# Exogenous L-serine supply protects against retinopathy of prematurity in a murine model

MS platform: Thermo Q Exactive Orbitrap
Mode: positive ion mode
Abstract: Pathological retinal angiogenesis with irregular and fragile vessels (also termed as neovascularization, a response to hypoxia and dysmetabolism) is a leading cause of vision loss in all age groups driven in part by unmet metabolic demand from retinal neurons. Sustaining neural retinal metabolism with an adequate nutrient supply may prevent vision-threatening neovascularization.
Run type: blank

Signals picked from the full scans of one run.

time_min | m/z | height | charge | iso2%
21.94 | 494.7667 | 2.7e4 | - | -
21.94 | 618.7667 | 6.1e3 | - | -
21.97 | 164.8971 | 1.0e4 | - | -
21.99 | 243.1569 | 1.1e4 | - | -
22.02 | 478.7928 | 3.9e4 | - | -
22.02 | 350.8467 | 3.6e4 | - | -
22.02 | 162.9284 | 2.4e4 | - | -
22.02 | 518.7853 | 2.2e4 | - | -
22.02 | 584.7567 | 2.0e4 | - | -
22.02 | 568.7830 | 1.9e4 | - | -
22.02 | 359.2389 | 1.7e4 | - | -
22.02 | 600.7306 | 1.6e4 | - | -
22.02 | 374.8265 | 1.6e4 | - | -
22.02 | 356.2899 | 1.4e4 | - | -
22.02 | 328.8648 | 1.4e4 | - | -
22.02 | 624.7493 | 1.2e4 | - | -
22.02 | 502.8375 | 1.2e4 | - | -
22.02 | 518.8107 | 1.1e4 | - | -
22.02 | 346.8494 | 9.9e3 | - | -
22.02 | 217.1058 | 9.1e3 | - | -
22.02 | 480.8554 | 7.8e3 | - | -
22.02 | 496.8293 | 7.0e3 | - | -
22.02 | 192.1587 | 6.8e3 | - | -
22.02 | 164.9949 | 6.7e3 | - | -
22.02 | 393.2960 | 6.3e3 | - | -
22.04 | 334.8727 | 4.7e4 | - | -
22.04 | 105.9535 | 4.2e4 | - | -
22.04 | 462.8186 | 4.0e4 | - | -
22.04 | 380.8733 | 3.5e4 | - | -
22.04 | 318.8988 | 3.1e4 | - | -
22.04 | 186.9173 | 3.0e4 | - | -
22.04 | 308.8550 | 3.0e4 | - | -
22.04 | 312.8908 | 2.9e4 | - | -
22.04 | 330.8755 | 2.2e4 | - | -
22.04 | 292.8811 | 2.2e4 | - | -
22.04 | 418.8548 | 2.2e4 | - | -
22.04 | 240.8854 | 1.4e4 | - | -
22.04 | 314.9015 | 1.3e4 | - | -
22.04 | 440.8369 | 1.3e4 | - | -
22.04 | 136.9494 | 1.1e4 | - | -
22.04 | 375.2129 | 9.9e3 | - | -
22.04 | 436.8397 | 9.4e3 | - | -
22.04 | 173.0802 | 9.4e3 | - | -
22.04 | 540.7928 | 9.1e3 | - | -
22.04 | 414.8192 | 9.0e3 | - | -
22.04 | 706.6945 | 9.0e3 | - | -
22.04 | 398.8450 | 7.9e3 | - | -
22.04 | 93.0406 | 7.7e3 | - | -
22.04 | 524.8189 | 7.5e3 | - | -
22.04 | 230.0527 | 7.0e3 | - | -
22.04 | 480.7906 | 6.7e3 | - | -
22.04 | 78.3693 | 6.2e3 | - | -
22.07 | 208.9377 | 4.6e4 | - | -
22.07 | 296.9169 | 2.7e4 | - | -
22.07 | 202.9206 | 2.2e4 | - | -
22.07 | 160.8635 | 1.9e4 | - | -
22.07 | 434.8290 | 1.8e4 | - | -
22.07 | 74.0852 | 1.5e4 | - | -
22.07 | 424.8634 | 1.4e4 | - | -
22.07 | 402.8811 | 1.4e4 | - | -
22.07 | 456.8108 | 1.4e4 | - | -
22.07 | 690.7212 | 1.2e4 | - | -
22.07 | 409.2702 | 1.2e4 | - | -
22.07 | 74.1087 | 1.2e4 | - | -
22.07 | 486.8372 | 1.1e4 | - | -
22.07 | 152.9479 | 9.9e3 | - | -
22.07 | 358.8526 | 9.6e3 | - | -
22.07 | 268.8922 | 9.6e3 | - | -
22.07 | 608.7747 | 9.1e3 | - | -
22.07 | 78.3683 | 8.9e3 | - | -
22.07 | 674.7470 | 8.1e3 | - | -
22.07 | 552.8097 | 7.6e3 | - | -
22.07 | 452.8132 | 6.9e3 | - | -
22.07 | 157.2803 | 6.1e3 | - | -
22.09 | 144.9592 | 5.4e4 | - | -
22.09 | 446.8450 | 2.3e4 | - | -
22.09 | 164.9294 | 1.0e4 | - | -
22.09 | 100.6593 | 7.3e3 | - | -
22.09 | 221.9979 | 6.9e3 | - | -
22.09 | 88.4700 | 6.8e3 | - | -
22.09 | 629.1278 | 6.8e3 | - | -
22.09 | 115.5529 | 6.5e3 | - | -
22.11 | 128.9274 | 5.0e4 | - | -
22.11 | 202.8911 | 2.8e4 | - | -
22.11 | 502.8113 | 2.3e4 | - | -
22.11 | 84.7659 | 9.4e3 | - | -
22.11 | 646.7569 | 7.1e3 | - | -
22.11 | 69.9023 | 6.9e3 | - | -
22.11 | 640.7232 | 6.9e3 | - | -
22.11 | 796.6845 | 6.8e3 | - | -
22.11 | 154.9461 | 6.1e3 | - | -
22.13 | 160.9374 | 1.9e4 | - | -
22.13 | 74.1084 | 1.8e4 | - | -
22.13 | 396.8731 | 8.7e3 | - | -
22.13 | 462.2143 | 6.2e3 | - | -
22.16 | 144.9583 | 5.3e4 | - | -
22.16 | 145.0135 | 2.4e4 | - | -
22.16 | 78.9689 | 1.3e4 | - | -
22.16 | 78.3678 | 7.8e3 | - | -
22.16 | 84.7645 | 7.8e3 | - | -
22.18 | 88.4706 | 6.6e3 | - | -
22.18 | 153.0904 | 6.1e3 | - | -
22.20 | 293.1152 | 6.3e3 | - | -
22.25 | 105.9535 | 3.4e4 | - | -
22.25 | 182.1646 | 1.0e4 | - | -
22.25 | 210.1957 | 8.4e3 | - | -
22.27 | 472.7852 | 1.2e4 | - | -
22.27 | 722.6681 | 7.7e3 | - | -
22.27 | 207.1583 | 6.1e3 | - | -
22.27 | 151.1225 | 6.0e3 | - | -
22.29 | 174.1595 | 7.4e3 | - | -
22.29 | 488.7589 | 6.7e3 | - | -
22.31 | 185.1164 | 6.3e3 | - | -
22.34 | 510.7408 | 1.8e4 | - | -
22.34 | 420.3179 | 6.3e3 | - | -
22.34 | 94.9468 | 6.2e3 | - | -
22.36 | 450.8031 | 1.3e4 | - | -
22.36 | 223.0238 | 1.1e4 | - | -
22.36 | 430.7932 | 9.7e3 | - | -
22.36 | 550.7334 | 8.5e3 | - | -
22.36 | 632.6783 | 6.0e3 | - | -
22.38 | 147.0801 | 7.3e3 | - | -
22.41 | 169.0943 | 4.3e4 | - | -
22.41 | 129.1020 | 3.2e4 | - | -
22.41 | 185.0680 | 2.9e4 | - | -
22.41 | 404.7765 | 2.9e4 | - | -
22.41 | 207.0498 | 2.5e4 | - | -
22.41 | 86.9090 | 2.3e4 | - | -
22.41 | 247.0421 | 2.2e4 | - | -
22.41 | 526.7146 | 1.1e4 | - | -
22.41 | 340.8030 | 9.0e3 | - | -
22.41 | 434.9520 | 7.4e3 | - | -
22.41 | 264.0850 | 6.9e3 | - | -
22.41 | 297.0398 | 6.8e3 | - | -
22.43 | 191.0760 | 3.0e4 | - | -
22.45 | 191.1018 | 2.6e4 | - | -
22.45 | 145.0132 | 2.2e4 | - | -
22.45 | 115.0866 | 9.0e3 | - | -
22.45 | 368.9802 | 8.3e3 | - | -
22.48 | 90.0949 | 5.0e4 | - | -
22.48 | 137.1031 | 5.0e4 | - | -
22.48 | 231.0684 | 1.5e4 | - | -
22.48 | 446.7669 | 7.0e3 | - | -
22.48 | 93.0406 | 7.0e3 | - | -
22.48 | 450.9260 | 6.6e3 | - | -
22.50 | 313.0136 | 1.1e4 | - | -
22.50 | 81.0703 | 6.7e3 | - | -
22.52 | 263.0160 | 1.0e4 | - | -
22.52 | 353.0060 | 1.0e4 | - | -
22.52 | 466.7770 | 8.6e3 | - | -
22.52 | 460.7430 | 8.6e3 | - | -
22.55 | 328.9875 | 9.0e3 | - | -
22.57 | 70.0656 | 5.4e4 | - | -
22.57 | 140.9171 | 8.6e3 | - | -
22.59 | 144.9494 | 2.0e4 | - | -
22.59 | 112.0870 | 1.3e4 | - | -
22.59 | 78.3676 | 7.7e3 | - | -
22.59 | 235.1684 | 7.2e3 | - | -
22.61 | 298.8124 | 2.9e4 | - | -
22.61 | 338.8049 | 2.7e4 | - | -
22.61 | 114.1026 | 1.4e4 | - | -
22.61 | 219.0819 | 8.9e3 | - | -
22.61 | 382.7944 | 8.7e3 | - | -
22.61 | 406.7746 | 8.2e3 | - | -
22.61 | 316.8141 | 7.9e3 | - | -
22.61 | 184.0599 | 7.0e3 | - | -
22.61 | 138.0546 | 6.6e3 | - | -
22.61 | 285.2971 | 6.5e3 | - | -
22.61 | 187.1434 | 6.2e3 | - | -
22.61 | 172.1691 | 6.1e3 | - | -
22.64 | 444.7689 | 2.1e4 | - | -
22.64 | 157.1079 | 1.6e4 | - | -
22.64 | 174.1595 | 8.7e3 | - | -
22.64 | 300.8105 | 8.6e3 | - | -
22.64 | 324.8445 | 7.0e3 | - | -
22.64 | 131.1288 | 6.0e3 | - | -
22.66 | 138.1050 | 4.0e4 | - | -
22.66 | 105.9536 | 3.5e4 | - | -
22.66 | 219.1078 | 2.4e4 | - | -
22.66 | 122.0843 | 2.0e4 | - | -
22.66 | 235.0558 | 1.3e4 | - | -
22.66 | 207.1083 | 1.1e4 | - | -
22.66 | 354.7787 | 9.0e3 | - | -
22.66 | 145.1079 | 8.6e3 | - | -
22.66 | 98.0603 | 8.6e3 | - | -
22.66 | 75.0760 | 7.9e3 | - | -
22.66 | 251.0303 | 6.7e3 | - | -
22.66 | 418.9777 | 6.3e3 | - | -
22.66 | 179.0895 | 6.0e3 | - | -
22.68 | 167.1031 | 3.4e4 | - | -
22.68 | 223.0822 | 3.2e4 | - | -
22.68 | 197.1001 | 3.2e4 | - | -
22.68 | 420.7502 | 9.4e3 | - | -
22.68 | 229.1162 | 8.0e3 | - | -
22.68 | 196.0474 | 7.8e3 | - | -
22.68 | 78.3686 | 7.2e3 | - | -
22.68 | 156.9612 | 6.1e3 | - | -
22.68 | 339.3439 | 6.0e3 | - | -
22.68 | 179.1061 | 6.0e3 | - | -
22.70 | 215.0720 | 6.9e3 | - | -
22.73 | 184.1296 | 4.0e4 | - | -
22.73 | 185.1716 | 2.8e4 | - | -
22.73 | 221.8965 | 6.0e3 | - | -
22.75 | 126.0912 | 6.6e3 | - | -
22.75 | 169.1330 | 6.1e3 | - | -
22.79 | 105.9535 | 3.2e4 | - | -
22.79 | 185.0806 | 2.8e4 | - | -
22.79 | 144.9500 | 2.2e4 | - | -
22.84 | 190.1371 | 7.6e3 | - | -
22.84 | 137.1069 | 6.3e3 | - | -
22.89 | 340.8326 | 9.0e3 | - | -
22.91 | 175.1609 | 4.3e4 | - | -
22.91 | 185.1730 | 2.1e4 | - | -
22.91 | 145.0138 | 2.0e4 | - | -
22.91 | 116.0818 | 6.4e3 | - | -
22.93 | 202.8851 | 8.5e3 | - | -
22.93 | 129.0544 | 6.9e3 | - | -
22.93 | 160.9380 | 6.1e3 | - | -
22.96 | 175.0767 | 3.5e4 | - | -
22.96 | 234.8805 | 9.2e3 | - | -
22.96 | 339.3440 | 6.8e3 | - | -
22.96 | 144.9589 | 6.8e3 | - | -
22.98 | 98.0716 | 1.7e4 | - | -
22.98 | 101.0712 | 1.4e4 | - | -
22.98 | 340.8809 | 1.1e4 | - | -
22.98 | 406.8043 | 9.4e3 | - | -
22.98 | 95.0606 | 9.2e3 | - | -
22.98 | 164.1276 | 8.6e3 | - | -
22.98 | 550.7327 | 7.6e3 | - | -
22.98 | 249.0237 | 7.6e3 | - | -
22.98 | 85.0401 | 7.3e3 | - | -
22.98 | 267.0340 | 6.7e3 | - | -
22.98 | 225.0413 | 6.3e3 | - | -
23.00 | 74.0853 | 1.9e4 | - | -
23.03 | 259.1895 | 6.1e3 | - | -
23.07 | 194.8763 | 1.0e4 | - | -
23.07 | 324.8587 | 8.8e3 | - | -
23.10 | 175.0771 | 1.3e4 | - | -
23.10 | 244.1898 | 7.4e3 | - | -
23.14 | 266.0528 | 7.3e3 | - | -
23.14 | 109.0762 | 6.2e3 | - | -
23.16 | 128.0704 | 2.8e4 | - | -
23.16 | 422.7781 | 6.1e3 | - | -
23.16 | 184.0599 | 6.0e3 | - | -
23.19 | 300.8398 | 1.5e4 | - | -
23.21 | 218.8948 | 3.8e4 | - | -
23.21 | 163.0748 | 6.5e3 | - | -
23.26 | 127.0977 | 3.5e4 | - | -
23.26 | 175.1612 | 1.2e4 | - | -
23.26 | 157.1695 | 7.3e3 | - | -
23.26 | 91.0870 | 7.1e3 | - | -
23.28 | 178.9024 | 2.5e4 | - | -
23.28 | 99.0920 | 1.6e4 | - | -
23.28 | 136.1024 | 1.3e4 | - | -
23.28 | 196.8771 | 1.0e4 | - | -
23.28 | 137.0455 | 7.1e3 | - | -
23.30 | 74.0856 | 1.6e4 | - | -
23.30 | 144.0629 | 7.3e3 | - | -
23.30 | 167.1061 | 6.7e3 | - | -
23.30 | 166.0858 | 6.6e3 | - | -
23.30 | 72.0449 | 6.4e3 | - | -
23.30 | 246.1554 | 6.1e3 | - | -
23.33 | 180.9033 | 1.4e4 | - | -
23.33 | 183.1098 | 6.8e3 | - | -
23.35 | 234.8686 | 2.3e4 | - | -
23.37 | 234.9095 | 1.5e4 | - | -
23.37 | 161.0913 | 7.3e3 | - | -
23.39 | 218.9067 | 1.1e4 | - | -
23.39 | 198.1846 | 6.2e3 | - | -
23.42 | 131.0894 | 7.1e3 | - | -
23.42 | 246.1107 | 7.0e3 | - | -
23.42 | 258.8804 | 6.6e3 | - | -
23.44 | 284.1362 | 8.0e3 | - | -
23.44 | 174.1596 | 6.5e3 | - | -
23.47 | 229.1539 | 1.2e4 | - | -
23.49 | 123.5942 | 3.1e4 | - | -
23.49 | 298.1864 | 1.2e4 | - | -
23.49 | 247.0213 | 1.1e4 | - | -
23.49 | 285.2972 | 6.5e3 | - | -
23.49 | 255.9739 | 6.4e3 | - | -
23.53 | 112.9313 | 9.1e3 | - | -
23.53 | 247.1775 | 8.7e3 | - | -
23.56 | 144.9501 | 2.1e4 | - | -
23.56 | 310.8500 | 6.7e3 | - | -
23.58 | 165.1130 | 7.3e3 | - | -
23.60 | 260.1961 | 1.6e4 | - | -
23.60 | 97.0651 | 7.3e3 | - | -
23.60 | 97.0399 | 6.1e3 | - | -
23.60 | 164.9950 | 6.1e3 | - | -
23.63 | 284.8659 | 1.7e4 | - | -
23.63 | 157.1695 | 8.3e3 | - | -
23.63 | 81.0704 | 7.7e3 | - | -
23.65 | 138.0910 | 6.8e3 | - | -
23.65 | 95.0607 | 6.4e3 | - | -
23.67 | 173.1280 | 1.3e4 | - | -
23.70 | 276.1069 | 6.4e3 | - | -
23.72 | 145.0139 | 2.0e4 | - | -
23.72 | 340.8944 | 7.4e3 | - | -
23.74 | 316.8580 | 1.5e4 | - | -
23.76 | 122.0079 | 7.5e3 | - | -
23.76 | 311.2612 | 7.3e3 | - | -
23.76 | 152.0814 | 7.2e3 | - | -
23.76 | 215.1569 | 6.2e3 | - | -
23.79 | 280.9277 | 1.5e4 | - | -
23.79 | 150.0546 | 6.3e3 | - | -
23.81 | 294.8762 | 1.8e4 | - | -
23.81 | 83.0860 | 6.3e3 | - | -
23.81 | 86.9091 | 6.2e3 | - | -
23.81 | 132.0766 | 6.0e3 | - | -
23.83 | 140.1067 | 7.5e3 | - | -
23.83 | 306.0589 | 6.8e3 | - | -
23.83 | 251.0334 | 6.5e3 | - | -
23.86 | 318.9125 | 9.0e3 | - | -
23.86 | 146.9478 | 7.7e3 | - | -
23.86 | 244.1900 | 7.0e3 | - | -
23.93 | 324.1463 | 8.4e3 | - | -
23.93 | 142.0860 | 7.3e3 | - | -
23.95 | 256.8913 | 1.4e4 | - | -
23.95 | 164.9951 | 6.9e3 | - | -
23.99 | 164.9296 | 1.0e4 | - | -
23.99 | 73.0653 | 6.1e3 | - | -
24.04 | 174.1596 | 8.0e3 | - | -
24.06 | 338.8400 | 7.0e3 | - | -
24.11 | 258.9458 | 1.4e4 | - | -
24.13 | 279.1006 | 6.1e3 | - | -
24.18 | 105.9536 | 3.8e4 | - | -
24.18 | 338.8688 | 6.4e3 | - | -
24.18 | 158.1172 | 6.0e3 | - | -
24.20 | 144.1017 | 3.6e4 | - | -
24.20 | 145.0133 | 2.0e4 | - | -
24.20 | 74.1084 | 1.5e4 | - | -
24.22 | 158.9216 | 7.0e3 | - | -
24.22 | 267.0342 | 6.2e3 | - | -
24.22 | 198.9704 | 6.0e3 | - | -
24.25 | 242.1047 | 6.8e3 | - | -
24.25 | 145.1332 | 6.6e3 | - | -
24.27 | 293.1154 | 6.1e3 | - | -
24.29 | 382.3152 | 7.6e3 | - | -
24.41 | 112.9799 | 1.3e4 | - | -
24.43 | 163.0749 | 7.0e3 | - | -
24.43 | 129.0545 | 6.9e3 | - | -
24.46 | 290.8669 | 1.3e4 | - | -
24.48 | 144.9510 | 1.7e4 | - | -
24.48 | 74.0857 | 1.3e4 | - | -
24.48 | 146.9484 | 7.6e3 | - | -
24.52 | 251.0331 | 6.5e3 | - | -
24.52 | 172.1691 | 6.2e3 | - | -
24.55 | 191.0727 | 6.3e3 | - | -
24.59 | 236.8987 | 1.1e4 | - | -
24.62 | 85.0401 | 6.7e3 | - | -
24.64 | 124.1120 | 6.5e3 | - | -
24.66 | 323.0005 | 2.1e4 | - | -
24.66 | 330.8593 | 7.3e3 | - | -
24.66 | 150.0263 | 6.4e3 | - | -
24.66 | 356.8794 | 6.2e3 | - | -
24.69 | 399.3458 | 6.9e3 | - | -
24.71 | 144.9500 | 2.0e4 | - | -
24.71 | 83.0860 | 6.8e3 | - | -
24.71 | 203.9550 | 6.0e3 | - | -
24.73 | 74.0853 | 1.4e4 | - | -
24.78 | 238.9627 | 6.1e3 | - | -
24.80 | 268.8924 | 1.2e4 | - | -
24.80 | 299.0189 | 9.4e3 | - | -
24.80 | 91.0870 | 6.2e3 | - | -
24.87 | 145.0136 | 2.0e4 | - | -
24.87 | 293.0624 | 1.2e4 | - | -
24.87 | 324.1464 | 6.4e3 | - | -
24.89 | 74.1085 | 1.5e4 | - | -
24.89 | 138.0910 | 7.2e3 | - | -
24.89 | 192.1589 | 6.7e3 | - | -
24.89 | 120.0807 | 6.2e3 | - | -
24.91 | 219.8985 | 6.6e3 | - | -
24.94 | 164.9950 | 7.8e3 | - | -
24.94 | 124.1120 | 7.1e3 | - | -
24.94 | 191.0728 | 7.0e3 | - | -
24.98 | 170.9248 | 6.2e3 | - | -
25.05 | 105.9536 | 3.3e4 | - | -
25.05 | 130.0497 | 6.7e3 | - | -
25.08 | 145.0141 | 1.7e4 | - | -
25.08 | 74.1088 | 1.3e4 | - | -
25.08 | 84.7620 | 6.9e3 | - | -
25.08 | 213.1261 | 6.4e3 | - | -
25.08 | 195.0870 | 6.4e3 | - | -
25.14 | 176.1469 | 1.0e4 | - | -
25.14 | 185.1167 | 7.4e3 | - | -
25.14 | 359.0245 | 6.6e3 | - | -
25.14 | 115.0866 | 6.6e3 | - | -
25.21 | 144.9508 | 1.8e4 | - | -
25.21 | 74.0856 | 1.4e4 | - | -
25.21 | 146.9483 | 8.1e3 | - | -
25.21 | 298.0209 | 7.6e3 | - | -
25.21 | 158.1171 | 6.7e3 | - | -
25.24 | 353.9350 | 1.0e4 | - | -
25.24 | 210.1958 | 7.6e3 | - | -
25.28 | 314.2680 | 6.2e3 | - | -
25.30 | 81.0704 | 6.5e3 | - | -
25.33 | 95.0607 | 6.4e3 | - | -
25.35 | 137.1070 | 6.6e3 | - | -
25.35 | 330.8593 | 6.2e3 | - | -
25.35 | 212.1637 | 6.1e3 | - | -
